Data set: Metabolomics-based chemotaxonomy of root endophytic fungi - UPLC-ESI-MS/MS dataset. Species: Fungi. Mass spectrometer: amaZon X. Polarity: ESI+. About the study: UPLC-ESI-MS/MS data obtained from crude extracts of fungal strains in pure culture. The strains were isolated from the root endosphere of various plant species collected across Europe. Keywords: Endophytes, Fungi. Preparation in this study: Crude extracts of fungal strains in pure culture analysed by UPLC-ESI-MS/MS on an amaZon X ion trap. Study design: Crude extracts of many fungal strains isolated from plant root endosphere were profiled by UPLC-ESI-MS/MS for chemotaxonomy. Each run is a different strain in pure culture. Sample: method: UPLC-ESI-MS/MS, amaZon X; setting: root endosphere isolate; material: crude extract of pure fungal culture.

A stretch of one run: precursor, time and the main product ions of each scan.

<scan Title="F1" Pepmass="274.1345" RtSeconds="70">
<mzs>242.0348 144.0649 256.0504 255.1364 254.1865 256.2635 241.1872 200.8129 257.0406 195.0239 142.9826 160.9822 231.1745 215.2386</mzs>
<intensities>1000 329 213 159 60 38 36 30 28 27 25 24 22 21</intensities>
</scan>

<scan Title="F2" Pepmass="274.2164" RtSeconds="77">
<mzs>242.0460 144.0708 256.0598 257.1007 255.1090 243.0118 256.2346 226.0618 145.0599 245.1537 254.8066 231.0218 120.0844 227.1468 143.1581 237.1472 271.7718 231.8655 198.0441 193.1469 247.0218</mzs>
<intensities>1000 460 250 104 100 78 62 58 47 35 32 31 30 26 25 24 24 21 21 21 20</intensities>
</scan>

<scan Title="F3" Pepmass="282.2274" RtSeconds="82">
<mzs>265.1979 247.2393 263.1810 208.1029 226.0908 135.1557 149.1278 264.1247 109.1202 177.1723 107.0703 236.9890 137.0930 169.1403 151.1576 191.1221 192.0355 175.1767 266.1750 205.2276 187.0425 245.0671</mzs>
<intensities>1000 684 275 245 200 153 129 127 116 97 86 84 82 77 72 70 62 60 60 55 53 52</intensities>
</scan>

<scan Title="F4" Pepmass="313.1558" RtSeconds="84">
<mzs>295.2190 267.1719 227.0485 257.2269 239.1821 277.1258 211.1202 109.1033 171.0544 213.1829 294.1152 293.0800 228.1544 237.1281 225.1747 135.0748 173.1081 237.9762 219.2382 133.1753 297.0189 283.0914</mzs>
<intensities>1000 997 615 526 441 389 386 373 367 319 315 300 290 259 255 244 227 220 219 206 190 190</intensities>
</scan>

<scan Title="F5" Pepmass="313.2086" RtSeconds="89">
<mzs>295.1466 267.0632 253.0956 227.1183 257.0087 267.2351 239.0760 257.2349 199.1138 270.9780 240.0128 228.2460 269.8460 213.9919 109.0919 297.1795 268.0872 296.1430 237.2081 205.1583 235.0755 211.0814</mzs>
<intensities>1000 572 414 398 373 323 241 237 225 219 218 191 190 186 183 183 177 173 170 147 143 137</intensities>
</scan>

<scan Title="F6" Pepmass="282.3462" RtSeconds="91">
<mzs>247.2062 265.1817 263.0887 149.0689 237.0597 264.1445 226.0355 266.1501 263.2654 121.1035 151.1199 177.1982 245.2220 135.1759 163.0769 208.0972 234.9952 248.2278 142.1302 191.2203 114.0200 254.1301</mzs>
<intensities>1000 852 292 213 206 197 190 171 150 140 132 128 124 116 114 102 91 87 85 77 74 73</intensities>
</scan>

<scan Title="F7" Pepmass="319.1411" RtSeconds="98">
<mzs>301.0857 283.0898 299.1829 267.0144 231.0438 302.0835 249.0801 284.0381 300.2326 265.0693 299.3411 107.0218 295.8177 173.0405 156.0581 217.0567 257.1440 177.0266 164.9950 281.9908 204.9788 250.0685</mzs>
<intensities>1000 835 449 306 270 236 206 161 91 83 73 63 61 61 54 52 51 49 49 48 48 45</intensities>
</scan>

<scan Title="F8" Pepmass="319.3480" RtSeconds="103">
<mzs>301.0554 283.0590 265.1434 231.0249 302.1012 267.0077 214.9730 300.2257 275.1329 299.2381 284.1155 249.0939 294.8311 281.2111 151.0563 205.0150 213.0255 187.0855 298.6789 255.1113 226.9860 154.0492</mzs>
<intensities>1000 591 234 230 228 144 104 102 83 82 82 79 78 69 69 66 62 56 45 41 37 35</intensities>
</scan>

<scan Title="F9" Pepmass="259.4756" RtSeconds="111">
<mzs>173.9675 240.0800 230.0582 230.2825 174.8812 235.8724 156.0301 200.0844 241.0030 146.9549 209.1783 216.0749 144.0013 186.9826 217.1473 106.9592 173.0534 231.0536 241.8759 213.1609 227.9614 223.0206</mzs>
<intensities>1000 316 309 278 224 204 189 187 182 167 142 132 115 115 98 94 90 85 82 81 79 73</intensities>
</scan>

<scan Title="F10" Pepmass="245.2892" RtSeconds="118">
<mzs>217.0828 209.1078 199.0981 225.0621 164.9788 226.1046 225.7508 215.0216 145.0843 200.9928 227.1942 130.8965 188.0346 172.9280 186.8034 226.9610 228.0882 200.0547 187.1066 183.0216 186.1470 221.9282</mzs>
<intensities>1000 562 562 541 516 427 368 357 331 306 306 261 258 237 232 219 216 207 194 193 176 170</intensities>
</scan>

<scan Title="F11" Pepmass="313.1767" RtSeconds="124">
<mzs>295.1552 267.1155 227.1594 257.2787 109.1215 172.2005 277.2401 239.0568 235.0276 253.1906 293.9453 165.1570 149.0858 297.1613 175.0510 225.1344 270.2433 219.1729 211.0217 301.0218 292.8426 246.2093</mzs>
<intensities>1000 879 824 717 555 478 471 447 446 423 414 407 386 365 350 344 327 326 314 288 287 280</intensities>
</scan>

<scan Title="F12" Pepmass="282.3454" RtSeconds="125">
<mzs>247.2260 265.1974 226.0356 135.0902 177.1324 263.0903 121.1617 111.0639 245.1908 163.1197 137.1415 248.1861 149.0920 139.1539 199.0530 123.1577 181.1609 264.0190 151.0880 237.0255 109.1085 133.1265</mzs>
<intensities>1000 891 180 165 141 140 124 114 108 108 102 98 96 93 81 80 74 72 70 63 62 48</intensities>
</scan>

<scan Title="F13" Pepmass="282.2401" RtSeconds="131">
<mzs>247.2147 265.2174 163.1441 135.0809 263.1559 177.0894 225.9865 245.1754 123.0836 121.1164 149.1148 205.0546 248.2956 187.0868 237.0707 208.0566 137.0785 232.0844 252.1676 264.1721 215.1603 170.0664</mzs>
<intensities>1000 907 358 330 321 209 207 187 177 147 143 128 126 123 118 115 113 104 100 97 95 93</intensities>
</scan>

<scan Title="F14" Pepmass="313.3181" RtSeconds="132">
<mzs>257.1805 295.2707 267.1610 277.1985 297.2115 225.0752 123.0828 109.0816 237.2958 160.9655 227.1756 269.0311 121.1258 296.1411 189.1381 219.2400 267.7406 171.0378 205.1432 253.9009 229.1188 151.0842</mzs>
<intensities>1000 763 695 642 527 505 487 379 359 358 298 297 287 254 245 241 238 225 220 218 196 194</intensities>
</scan>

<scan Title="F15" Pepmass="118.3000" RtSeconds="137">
<mzs>117.3031</mzs>
<intensities>1000</intensities>
</scan>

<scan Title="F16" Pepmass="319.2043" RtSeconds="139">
<mzs>301.1078 283.1438 299.1894 267.0144 230.9961 284.1580 151.1139 300.2262 217.0181 274.1307 257.0624 257.2779 302.0207 282.7844 232.0276 295.7089 240.2094 203.1521 287.2273 205.0497 241.2734 213.2031</mzs>
<intensities>1000 848 453 255 249 163 133 128 111 109 109 94 93 91 81 81 72 69 67 61 57 56</intensities>
</scan>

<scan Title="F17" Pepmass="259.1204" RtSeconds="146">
<mzs>174.0208 241.0982 207.1160 173.1040 189.1924 240.1348 144.0305 211.0109 241.9527 239.1009 238.8708 156.1825 230.0679 212.9955 159.1212 186.9828 212.0845 138.9007 123.1150 235.7910 231.1152 221.0533</mzs>
<intensities>1000 651 550 469 451 431 426 424 398 366 346 333 322 288 284 279 218 201 199 196 193 189</intensities>
</scan>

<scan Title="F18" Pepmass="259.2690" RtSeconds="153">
<mzs>174.0127 240.1273 103.0873 239.8284 144.1030 200.2165 241.0245 229.0298 187.1086 231.0219 159.1495 198.9299 192.9595 235.7398 215.1782 243.2122 147.1468 249.0217 213.1469 241.1879 234.1466 220.2714</mzs>
<intensities>1000 528 409 403 284 257 248 208 180 177 167 144 128 123 115 110 110 108 108 98 96 94</intensities>
</scan>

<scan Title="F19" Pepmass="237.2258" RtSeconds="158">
<mzs>118.0379 195.0312 177.0934 149.9964 218.9722 108.0272 102.0273 177.9139 217.1916</mzs>
<intensities>1000 228 101 92 51 33 31 30 21</intensities>
</scan>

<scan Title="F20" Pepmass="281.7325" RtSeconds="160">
<mzs>208.0788 205.0717 187.0868 202.0824 177.0885 248.0425 161.1156 220.0793 179.0881 159.1415 209.0958 163.1316 186.0595 176.1207 178.1088 188.0661 262.0746 204.1196 248.9951 192.0989 135.1281 206.0743</mzs>
<intensities>1000 548 521 344 259 238 190 180 167 152 151 145 139 131 122 112 107 91 81 64 61 55</intensities>
</scan>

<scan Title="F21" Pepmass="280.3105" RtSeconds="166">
<mzs>208.0844 187.0540 205.0641 202.0554 177.0536 179.0860 161.0616 248.0294 163.0612 178.0713 159.0982 176.0848 188.0771 220.0906 204.1360 186.0628 262.0643 203.0641 133.0854 191.0479 209.0588 249.0213</mzs>
<intensities>1000 648 543 437 407 322 250 236 216 189 169 143 139 128 118 113 112 111 111 108 102 99</intensities>
</scan>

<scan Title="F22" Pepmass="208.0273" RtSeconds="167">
<mzs>176.0433 148.0205 178.0127 188.2066 190.8979 158.0438 159.0213 132.9971 160.0607 163.9960 134.1104 131.1155 175.1471 177.1003 163.1158 191.1265 120.1002 146.0534 173.9908 188.9279 135.0822</mzs>
<intensities>1000 612 411 284 256 167 166 135 111 95 90 86 76 62 60 58 32 31 30 28 23</intensities>
</scan>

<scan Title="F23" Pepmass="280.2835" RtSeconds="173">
<mzs>208.0981 187.0883 205.0783 202.0812 177.0773 161.1036 248.0201 176.1159 179.0962 159.1258 220.0878 186.1005 178.0757 163.1186 262.0814 204.0805 145.1290 231.0635 249.0490 206.1005 209.0632 135.1349</mzs>
<intensities>1000 604 488 426 339 281 231 203 202 183 181 162 150 146 112 99 92 91 90 84 84 83</intensities>
</scan>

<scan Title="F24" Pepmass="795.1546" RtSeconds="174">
<mzs>548.0374 548.9948 530.0352 546.0707 520.0294 502.0157 531.0220 492.0546 479.0065 569.3031 568.1289 519.0750 477.9809 505.1385 503.0878 568.7501 451.0495 487.0296 459.0667 570.9326 438.0448 632.6630</mzs>
<intensities>1000 281 240 82 63 61 43 40 38 38 37 34 33 31 30 28 28 26 24 23 22 22</intensities>
</scan>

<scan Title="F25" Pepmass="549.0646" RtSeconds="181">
<mzs>438.9804 531.0007 437.9897 529.9835 504.9742 520.0275 439.9989 503.0045 532.0471 506.0594 475.2918 501.9587 269.0577 488.1772 486.9637 459.9988 532.9999 493.0376 512.9485 508.2695 437.0456 413.1223</mzs>
<intensities>1000 564 422 315 271 247 223 201 198 182 156 149 149 141 130 126 116 115 115 114 108 104</intensities>
</scan>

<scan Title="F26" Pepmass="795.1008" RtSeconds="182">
<mzs>548.0036 549.0154 747.6924 775.7997 749.8613 530.0951 643.8030 746.7576 662.7749 776.6159 768.8662 604.1469 733.8207 656.7724 765.8980 778.0138 707.3342 584.8978 679.5853 748.0752 748.8997 646.6937</mzs>
<intensities>1000 405 382 256 193 192 177 172 167 163 160 155 151 147 145 145 140 136 135 135 133 132</intensities>
</scan>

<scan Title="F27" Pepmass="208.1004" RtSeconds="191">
<mzs>191.0394 189.1433 176.0476 136.0675 148.0542 178.0551 130.0218 158.0537 188.8090 111.1159 161.1764 149.0215 130.9586 184.9588 164.8970</mzs>
<intensities>1000 150 140 120 118 70 63 61 53 45 38 35 34 29 25</intensities>
</scan>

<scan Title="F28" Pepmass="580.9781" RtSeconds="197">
<mzs>302.0723 303.0772 272.0695 254.0260 271.0553 273.0544 199.0225</mzs>
<intensities>1000 167 162 39 30 28 24</intensities>
</scan>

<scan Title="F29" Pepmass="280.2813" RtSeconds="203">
<mzs>208.0715 179.0625 205.0639 187.0438 202.0866 177.0896 161.0933 220.0691 159.0866 178.0595 191.0355 176.0517 248.0111 163.0577 186.0724 209.0674 169.0759 248.9850 203.0779 137.0726 192.0639 135.1246</mzs>
<intensities>1000 850 840 727 722 604 365 299 293 286 250 241 231 214 176 170 147 146 146 144 140 133</intensities>
</scan>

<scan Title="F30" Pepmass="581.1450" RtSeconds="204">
<mzs>302.0237 272.0384 254.0588 228.0494 303.0150 270.9757 302.2626 199.0245 270.0807 551.8213 300.9910 212.9677 547.1281 273.0085 518.0254 175.0219 328.2406 301.3466 535.4883 483.3366 255.0617 302.7968</mzs>
<intensities>1000 411 156 144 143 102 69 64 63 60 60 58 51 48 44 37 36 35 33 32 32 29</intensities>
</scan>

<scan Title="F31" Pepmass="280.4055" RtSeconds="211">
<mzs>205.0261 202.0642 179.0786 208.0688 177.0439 187.0792 159.1081 161.0533 178.0731 220.0725 262.0561 248.0149 190.9908 133.0700 218.0641 164.0343 231.0235 186.1524 163.0782 176.0537 192.1005 131.0463</mzs>
<intensities>1000 911 871 859 818 799 678 675 525 410 397 355 338 336 312 308 278 261 249 249 241 239</intensities>
</scan>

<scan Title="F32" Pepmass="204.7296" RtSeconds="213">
<mzs>144.0740 161.1190 186.0441 184.0839 139.9594 162.8970 185.1469 156.9540 175.0618 189.0529 144.9146 119.1190 186.7719 187.0221 147.1467 190.9593</mzs>
<intensities>1000 416 382 350 345 301 276 252 236 204 191 188 178 160 88 74</intensities>
</scan>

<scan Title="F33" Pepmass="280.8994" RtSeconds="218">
<mzs>161.0162 208.0470 205.0671 187.0683 179.0457 202.0555 177.0480 220.0776 192.0485 262.1056 159.0430 248.0979 163.0422 191.0055 178.0850 133.0616 249.0667 147.0629 162.0748 186.0555 158.0870 209.1431</mzs>
<intensities>1000 654 628 620 577 531 385 297 249 224 201 186 169 165 161 129 127 125 122 115 112 111</intensities>
</scan>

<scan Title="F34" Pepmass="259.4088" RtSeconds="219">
<mzs>173.9918 240.2140 230.0877 213.7740 129.0635 240.9966 199.0846 166.0531 242.1822 222.0970 114.9906 228.1134 247.0217 195.0571 231.0718 239.7721 155.8549 249.1441 220.9593 201.9272 215.2421 204.0534</mzs>
<intensities>1000 249 226 203 177 163 146 143 115 114 112 112 106 103 103 101 95 90 84 76 66 61</intensities>
</scan>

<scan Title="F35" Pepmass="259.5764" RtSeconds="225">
<mzs>173.9425 241.0743 240.1128 201.1154 195.1348 242.2929 225.1142 175.0331 172.9279 217.0884 198.9400 200.1823 230.0223 231.0176 243.0219 213.0843 188.0949 231.2350 173.1906 258.0212 186.9940 198.0105</mzs>
<intensities>1000 350 284 142 121 113 112 106 94 87 83 82 77 72 70 70 61 60 56 55 47 44</intensities>
</scan>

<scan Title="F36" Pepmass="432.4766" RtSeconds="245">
<mzs>415.2126 403.1101 416.1988 376.0806 413.9050 404.0388 413.2611 402.8143 309.0878 371.1265 333.2360 414.2031 413.0305 414.6963 423.6717 409.4269 385.8394 133.1372 370.7680 396.1514 314.8358 336.1027</mzs>
<intensities>1000 271 216 62 57 52 43 41 41 39 38 35 33 32 32 29 29 27 26 25 25 24</intensities>
</scan>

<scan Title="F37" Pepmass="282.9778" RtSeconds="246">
<mzs>265.0361 247.0295 219.0126 266.0140 247.2321 209.0729 163.1118 226.0337 263.1165</mzs>
<intensities>1000 205 108 67 51 49 32 26 26</intensities>
</scan>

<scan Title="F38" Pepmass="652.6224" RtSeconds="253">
<mzs>440.1927 244.0998 441.1932 409.2302 245.1334 381.2552 410.1956 227.0732 408.9539</mzs>
<intensities>1000 795 208 135 128 35 32 24 22</intensities>
</scan>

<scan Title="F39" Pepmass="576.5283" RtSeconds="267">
<mzs>461.2410 326.1766 251.1173 211.1199 462.2194 183.1743 439.2872 223.1441 327.1945 433.2542 212.0999 252.1343 392.1755 559.2700 224.1572 234.2343 440.2850 557.2001 558.2385 184.0899 324.2029 319.2220</mzs>
<intensities>1000 896 576 354 261 252 166 90 89 72 66 64 43 36 34 30 28 27 26 26 25 24</intensities>
</scan>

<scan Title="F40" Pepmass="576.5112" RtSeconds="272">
<mzs>461.2168 326.1713 251.1337 211.1328 462.2747 183.1449 327.1652 439.2628 252.1281 558.1658 561.1948 223.1301 559.2734 212.1668 434.2992 567.0542 433.2176 325.8261 184.1447 557.8282 561.5418 559.0730</mzs>
<intensities>1000 850 530 330 242 224 128 113 100 100 86 66 47 45 44 43 43 42 41 39 39 38</intensities>
</scan>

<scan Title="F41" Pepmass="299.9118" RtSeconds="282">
<mzs>280.0279 266.0579 283.0632 281.0154 282.0346 265.0134 184.1179 239.1428 186.0114 240.1119 224.0817 267.1102 187.0083 262.0704 254.1434 282.2575 247.9623 196.0931 262.9968 263.8043 258.3262 123.0815</mzs>
<intensities>1000 596 419 338 179 141 128 63 54 49 48 48 43 41 40 38 38 37 32 32 29 27</intensities>
</scan>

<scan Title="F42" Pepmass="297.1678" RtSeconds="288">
<mzs>279.0458 265.0750 261.0545 247.0394 280.0524 177.0691 266.0558 219.1054 233.1000 251.0762</mzs>
<intensities>1000 340 137 107 88 69 47 45 34 25</intensities>
</scan>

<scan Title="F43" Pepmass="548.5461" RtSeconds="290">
<mzs>531.2176 503.2178 532.1787 504.2534 529.9351 205.0803 513.2280 265.1538 530.8564 473.8916 248.9206 251.1106 480.7467 531.8961 512.2798 528.3536 283.1909 310.1563 253.0287 425.1159 473.2346 415.2555</mzs>
<intensities>1000 759 206 202 166 143 121 104 99 80 79 77 74 70 63 61 60 59 59 58 57 57</intensities>
</scan>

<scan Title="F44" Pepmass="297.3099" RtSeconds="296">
<mzs>279.0322 265.0261 261.1226 280.0098 177.0507 247.0249 233.0518 262.0920 251.0876 266.0527 278.2345 218.9880</mzs>
<intensities>1000 316 205 102 74 71 37 33 30 29 25 21</intensities>
</scan>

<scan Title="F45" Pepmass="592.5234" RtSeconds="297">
<mzs>575.1907 547.1466 547.3314 205.0593 555.9659 576.0552 548.1746 492.1071 556.8611 573.0839 529.9863 545.9811 529.3288 528.6687 293.0152 177.0188 548.4213 249.2293 558.0629 381.0408 209.1157 329.1690</mzs>
<intensities>1000 425 211 136 130 113 107 94 83 80 76 76 72 72 71 67 65 61 61 59 55 53</intensities>
</scan>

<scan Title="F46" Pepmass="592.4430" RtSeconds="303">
<mzs>575.2656 245.0540 547.2268 574.8928 492.2364 574.3076 545.7275 555.1084 555.9556 582.9009 369.1953 576.2102 557.8776 574.0457 572.7533 573.6605 301.1266 547.9412 477.1574 396.7634 177.1623 550.7603</mzs>
<intensities>1000 427 389 265 228 209 199 196 191 178 174 170 159 152 148 139 134 129 126 120 118 117</intensities>
</scan>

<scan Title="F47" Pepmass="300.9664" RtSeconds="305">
<mzs>259.0950 283.0907 241.1220 217.1078 273.0835 281.1396 282.1154 265.0952 231.1278 199.1312 284.1085 263.0910 280.9660 186.9948 223.1458 183.0178 253.0957 238.0879 264.0016 255.1136 257.0932 260.1093</mzs>
<intensities>1000 973 283 222 165 161 132 124 96 95 93 90 89 85 82 75 72 67 65 60 59 57</intensities>
</scan>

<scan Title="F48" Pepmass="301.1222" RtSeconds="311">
<mzs>283.1016 281.0441 259.1313 239.1349 282.1646 186.9408 241.0942 217.0960 265.0455 255.0902 257.1932 199.1042 245.1523 231.0618 273.1050 283.9053 213.1320 279.7847 136.9839 263.1093 270.9556 258.2202</mzs>
<intensities>1000 570 522 418 330 306 236 214 174 152 146 132 120 99 89 86 80 75 70 70 69 65</intensities>
</scan>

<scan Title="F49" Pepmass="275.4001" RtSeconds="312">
<mzs>257.0448 177.0614 247.0657 213.0067 159.0795 229.0929 231.1049 147.0530 245.1501 205.1419 233.0252 173.1395 258.0080 187.1591 252.8197 273.2124 259.7296 144.0579 229.9210 144.9281 259.0960 177.9817</mzs>
<intensities>1000 397 300 262 232 218 208 208 200 195 192 190 182 181 180 172 169 159 153 133 133 121</intensities>
</scan>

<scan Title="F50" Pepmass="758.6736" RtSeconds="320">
<mzs>588.1981 455.2097 344.1379 589.2318 457.1526 710.8433 738.8094 743.4907 740.0889 750.3676 739.1379 741.4267 561.2797 227.0695 345.0572 711.9253 720.9055 713.0836 703.0095 697.0934 721.1146 456.0860</mzs>
<intensities>1000 271 258 196 179 172 147 144 101 92 88 85 72 71 69 69 61 61 58 55 55 55</intensities>
</scan>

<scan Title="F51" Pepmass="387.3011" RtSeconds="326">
<mzs>369.1201 351.1354 309.1235 327.1498 345.1367 287.1172 370.1261 329.1240 285.1208 269.1459 267.1074 291.0704 346.1087 310.0822 328.1396 352.2015 341.1097 333.0868 299.0951 311.0508 288.1026 301.1038</mzs>
<intensities>1000 255 253 240 233 185 151 129 109 78 75 57 49 48 47 47 41 38 38 37 34 30</intensities>
</scan>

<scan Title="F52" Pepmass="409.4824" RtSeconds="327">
<mzs>309.0326 351.0818 337.1086 391.1400 283.2216 323.0143 393.1239 373.1345 190.1055 281.0786 392.2289 308.0846 309.9982 272.0843 336.1033 394.0698 349.1330 338.0977 390.2712 275.1440 293.0471 287.1885</mzs>
<intensities>1000 683 612 470 360 313 297 296 290 283 250 209 170 168 159 157 155 136 132 123 121 120</intensities>
</scan>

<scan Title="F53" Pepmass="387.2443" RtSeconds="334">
<mzs>369.1531 309.1490 329.1442 367.1189 327.1319 351.0911 345.1226 287.1001 269.1199 368.1393 285.1257 370.1704 311.0967 341.1566 299.1674 291.1032 267.1029 328.1921 323.1025 255.1445 275.1033 295.1254</mzs>
<intensities>1000 155 146 144 143 131 101 82 80 60 55 50 40 39 35 32 32 31 29 27 25 25</intensities>
</scan>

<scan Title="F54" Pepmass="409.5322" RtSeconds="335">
<mzs>309.0464 391.1296 283.1599 349.1691 190.0820 310.0616 390.1454 337.1758 392.1064 365.1802 308.0614 351.1199 373.0955 323.0709 281.0822 271.1176 162.0131 394.0642 295.1277 267.0716 289.1520 338.1180</mzs>
<intensities>1000 734 319 249 211 208 205 204 178 174 169 151 149 140 129 121 119 111 90 88 87 85</intensities>
</scan>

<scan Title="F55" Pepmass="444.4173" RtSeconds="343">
<mzs>427.0916 409.1117 425.2091 426.2229 428.1471 410.1052 383.1875 311.1080 407.0934 331.1698 385.1603 399.1726 411.0924 391.1059 330.0854 427.3247 398.1467 312.1784 397.0327 303.1554 297.1143 261.0272</mzs>
<intensities>1000 593 247 219 184 177 121 116 90 86 85 73 68 60 60 57 56 55 49 45 42 42</intensities>
</scan>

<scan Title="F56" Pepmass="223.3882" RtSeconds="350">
<mzs>203.1468 205.0284 180.9714 178.0410 206.1293 179.0975 164.9364 163.1850 218.8658 135.1780 151.8971 181.1976 127.0220 122.0327 121.0530 147.1372 203.9906</mzs>
<intensities>1000 969 566 479 430 254 251 220 154 153 120 113 103 94 74 72 64</intensities>
</scan>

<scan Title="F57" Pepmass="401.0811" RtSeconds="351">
<mzs>381.1705 383.1452 363.1928 382.2000 365.1288 339.1738 353.2865 267.0992 321.1942 245.1014 243.0708 241.1295 337.1725 381.8593 384.1917 343.1583 317.1885 325.1568 277.2503 355.0935 311.1659 341.0485</mzs>
<intensities>1000 736 273 247 152 151 149 143 115 115 115 109 108 108 108 100 95 95 94 89 86 82</intensities>
</scan>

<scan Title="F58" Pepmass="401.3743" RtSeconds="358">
<mzs>383.2235 365.2100 384.1966 343.1782 347.2188 366.2128 325.1992 337.2374 213.1620 243.1808 201.1253 307.2283 267.1904 355.2028 249.1277 289.2098 217.1216 353.2129 279.2419 257.1630 297.1382 344.1981</mzs>
<intensities>1000 509 217 163 133 130 115 108 70 65 61 59 57 56 55 55 54 53 51 50 49 47</intensities>
</scan>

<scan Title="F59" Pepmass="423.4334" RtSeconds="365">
<mzs>405.1729 406.1855 387.1825 404.2218 335.0702 309.8160 359.1510 407.1591 311.8355 389.2326 298.0311 366.1821 327.1117 267.1965 257.0797 293.2052 231.1240 393.1284 362.1019 269.9294 361.2430 408.3596</mzs>
<intensities>1000 363 198 141 89 82 70 68 65 61 50 50 45 44 43 41 41 40 38 38 37 37</intensities>
</scan>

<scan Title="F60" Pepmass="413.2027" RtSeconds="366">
<mzs>369.1359 395.1506 393.1518 227.1725 367.1413 329.0851 355.1620 377.1322 370.1219 394.1481 335.1272 272.1328 353.1677 349.1440 396.1230 351.0854 301.0762 273.1625 368.1706 245.1458 337.1185 313.1267</mzs>
<intensities>1000 702 539 285 272 226 224 216 179 154 154 104 99 99 97 94 92 90 87 73 71 69</intensities>
</scan>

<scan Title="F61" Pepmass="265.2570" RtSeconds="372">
<mzs>247.0495 203.0971 139.0682 204.0717 191.0770 248.0453 175.1065 177.0251 195.1585 219.0702 163.1320 125.0358 159.1455</mzs>
<intensities>1000 901 114 78 67 61 42 33 32 32 29 26 21</intensities>
</scan>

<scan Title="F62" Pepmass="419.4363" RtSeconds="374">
<mzs>401.2213 383.2509 402.1998 365.2299 384.2067 319.1555 355.2492 337.2289 366.2557 175.1250 307.1813 261.1229 283.1303 347.2151</mzs>
<intensities>1000 391 225 156 94 41 39 39 37 27 25 22 21 21</intensities>
</scan>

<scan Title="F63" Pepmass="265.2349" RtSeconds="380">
<mzs>203.0675 247.0546 245.1964 215.0643 201.1433 237.1737 234.9678 209.1465 155.0486 219.0430 223.0541 177.1888 179.0501 204.1743 169.8658 252.0532 163.1781 173.0218 191.0865 121.0824 103.1156 229.2429</mzs>
<intensities>1000 862 352 146 143 107 105 87 86 83 72 72 69 69 68 62 59 54 53 49 46 45</intensities>
</scan>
